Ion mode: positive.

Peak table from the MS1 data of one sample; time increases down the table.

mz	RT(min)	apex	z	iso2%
1750.041	0.94	4.7e1	-	-
112.050	0.94	3.8e1	-	-
157.018	0.94	1.9e1	-	-
136.063	0.95	5.1e1	-	-
1579.479	0.95	4.8e1	2	-
883.762	0.95	4.1e1	-	-
245.111	0.95	3.9e1	-	-
381.543	0.95	3.9e1	-	-
1049.313	0.95	3.5e1	-	-
1741.509	0.95	2.9e1	-	-
115.040	0.95	2.8e1	-	-
697.218	0.95	2.7e1	-	-
106.052	0.95	2.4e1	-	-
1068.322	0.95	1.7e1	-	-
349.067	0.96	4.2e1	-	-
381.550	0.96	3.7e1	-	-
525.657	0.96	2.8e1	-	-
645.160	0.96	1.9e1	-	-
133.061	0.96	3.4e1	-	-
1545.362	0.96	3.2e1	-	-
799.125	0.97	4.1e1	-	-
322.087	0.97	3.7e1	-	-
777.106	0.97	2.9e1	-	-
455.015	0.98	3.1e1	-	-
185.008	0.99	5.0e1	-	-
499.111	0.99	3.5e1	-	-
519.001	0.99	3.0e1	-	-
775.131	0.99	1.9e1	-	-
1220.192	0.99	1.3e1	-	-
324.013	1.00	2.6e1	-	-
874.079	1.01	3.0e1	-	-
414.049	1.01	2.3e1	-	-
174.890	1.01	1.5e1	-	-
866.067	1.01	9.1e0	-	-
464.054	1.01	8.1e0	-	-
531.065	1.02	4.1e1	-	-
368.005	1.02	2.4e1	-	-
553.048	1.02	2.0e1	-	-
219.024	1.02	1.6e1	-	-
497.022	1.03	1.7e1	-	-
141.963	1.03	1.6e1	-	-
305.131	1.03	1.5e1	-	-
890.045	1.03	9.1e0	-	-
495.010	1.04	4.7e1	-	-
120.064	1.04	1.0e1	-	-
486.042	1.05	2.2e1	-	-
134.047	1.06	2.5e1	-	-
489.186	1.06	2.0e1	-	-
382.302	1.06	1.1e1	-	-
533.057	1.07	2.4e1	-	-
133.054	1.07	1.8e1	-	-
359.935	1.09	1.1e1	-	-
229.976	1.10	2.3e1	-	-
285.925	1.10	1.5e1	-	-
369.005	1.11	1.3e1	-	-
129.017	1.11	1.1e1	-	-
530.040	1.12	1.6e1	-	-
113.960	1.12	1.4e1	-	-
286.917	1.12	1.4e1	-	-
157.011	1.12	2.7e1	-	-
152.057	1.12	1.2e1	-	-
322.088	1.12	9.5e0	-	-
229.967	1.13	1.7e1	-	-
143.034	1.13	1.6e1	-	-
189.032	1.14	1.2e1	-	-
146.091	1.14	8.1e0	-	-
120.065	1.14	6.6e0	-	-
333.969	1.15	1.9e1	-	-
363.003	1.17	3.5e1	-	-
205.954	1.17	2.4e1	-	-
219.031	1.17	8.1e0	-	-
129.020	1.18	7.1e0	-	-
325.041	1.19	2.5e1	-	-
350.976	1.19	7.1e0	-	-
486.033	1.19	6.7e0	-	-
496.015	1.20	9.1e0	-	-
396.028	1.21	3.4e1	-	-
133.059	1.22	1.0e1	-	-
159.942	1.22	9.1e0	-	-
215.968	1.22	8.1e0	-	-
601.060	1.22	7.1e0	-	-
202.951	1.22	6.1e0	-	-
115.037	1.23	1.8e1	-	-
231.001	1.23	1.7e1	-	-
460.193	1.23	1.2e1	-	-
143.964	1.24	1.6e1	-	-
158.966	1.25	2.2e1	-	-
514.118	1.25	1.7e1	-	-
127.038	1.26	2.3e1	-	-
174.080	1.26	7.9e0	-	-
396.034	1.27	3.3e1	-	-
130.969	1.28	2.5e1	-	-
113.965	1.28	2.3e1	-	-
305.994	1.28	1.6e1	-	-
145.965	1.28	1.3e1	-	-
101.022	1.29	1.7e1	-	-
128.951	1.29	2.0e1	-	-
463.986	1.31	9.1e0	-	-
136.063	1.32	3.4e1	-	-
152.059	1.32	2.4e1	-	-
124.039	1.34	3.6e1	-	-
158.962	1.34	2.9e1	-	-
114.968	1.34	1.0e1	-	-
102.053	1.35	7.1e0	-	-
143.961	1.36	1.5e1	-	-
435.005	1.37	1.1e1	-	-
113.963	1.38	2.7e1	-	-
275.994	1.39	2.3e1	-	-
148.065	1.40	2.6e1	-	-
134.050	1.40	1.6e1	-	-
259.950	1.40	7.1e0	-	-
130.046	1.41	3.4e1	-	-
128.955	1.41	2.1e1	-	-
227.005	1.41	7.1e0	-	-
123.057	1.42	2.0e1	-	-
152.053	1.42	1.3e1	-	-
135.029	1.42	7.1e0	-	-
104.052	1.43	2.9e1	-	-
148.058	1.43	2.8e1	-	-
113.967	1.44	3.1e1	-	-
287.974	1.44	2.3e1	-	-
111.012	1.45	2.1e1	-	-
147.077	1.49	1.7e1	-	-
170.016	1.49	1.4e1	-	-
348.074	1.49	1.3e1	-	-
420.995	1.50	2.3e1	-	-
155.975	1.50	6.1e0	-	-
449.970	1.51	5.0e1	-	-
201.954	1.51	3.6e1	-	-
141.019	1.51	3.5e1	-	-
405.984	1.51	3.1e1	-	-
113.025	1.51	3.0e1	-	-
130.966	1.51	2.3e1	-	-
187.017	1.51	1.2e1	-	-
601.068	1.51	7.1e0	-	-
450.984	1.51	3.7e1	-	-
263.957	1.51	3.0e1	-	-
365.105	1.51	1.3e1	-	-
125.023	1.52	3.3e1	-	-
143.033	1.52	2.8e1	-	-
451.992	1.54	2.5e1	-	-
247.128	1.54	1.8e1	-	-
123.010	1.54	1.3e1	-	-
445.972	1.54	1.2e1	-	-
348.989	1.54	8.5e0	-	-
391.980	1.56	3.4e1	-	-
175.027	1.56	2.4e1	-	-
682.900	1.56	1.8e1	-	-
426.017	1.56	1.5e1	-	-
390.986	1.56	8.1e0	-	-
230.991	1.56	5.1e1	-	-
215.019	1.56	4.7e1	-	-
287.976	1.56	2.7e1	-	-
683.911	1.56	1.9e1	-	-
187.108	1.56	1.4e1	-	-
201.957	1.57	3.9e1	-	-
104.106	1.57	1.6e1	-	-
233.002	1.57	1.3e1	-	-
245.947	1.57	7.4e0	-	-
215.015	1.58	4.2e1	-	-
544.070	1.58	2.8e1	-	-
127.040	1.58	1.1e1	-	-
381.086	1.59	3.0e1	-	-
143.954	1.61	2.6e1	-	-
337.594	1.61	2.2e1	-	-
135.951	1.61	7.1e0	-	-
229.156	1.62	2.9e1	-	-
114.971	1.62	1.2e1	-	-
115.044	1.62	9.1e0	-	-
117.934	1.62	1.6e1	-	-
330.988	1.62	8.1e0	-	-
113.965	1.64	3.1e1	-	-
256.127	1.65	1.5e1	-	-
338.581	1.66	7.1e0	-	-
129.025	1.67	2.3e1	-	-
308.081	1.67	6.1e0	-	-
275.996	1.67	1.2e1	-	-
307.077	1.69	1.9e1	-	-
211.967	1.70	3.3e1	-	-
326.969	1.70	2.4e1	-	-
256.958	1.70	2.2e1	-	-
675.160	1.70	8.1e0	-	-
348.071	1.71	2.6e1	-	-
104.106	1.72	1.7e1	-	-
186.966	1.73	1.1e1	-	-
439.092	1.73	9.1e0	-	-
128.951	1.74	3.1e1	-	-
613.147	1.74	7.1e0	-	-
224.070	1.75	8.1e0	-	-
143.035	1.76	1.7e1	-	-
101.022	1.78	8.8e0	-	-
245.003	1.78	6.1e0	-	-
241.156	1.79	1.6e1	-	-
307.576	1.79	9.1e0	-	-
190.068	1.80	5.1e1	-	-
539.126	1.80	1.3e1	-	-
288.984	1.80	7.1e0	-	-
385.087	1.81	4.4e1	-	-
645.154	1.81	4.2e1	-	-
102.054	1.81	1.1e1	-	-
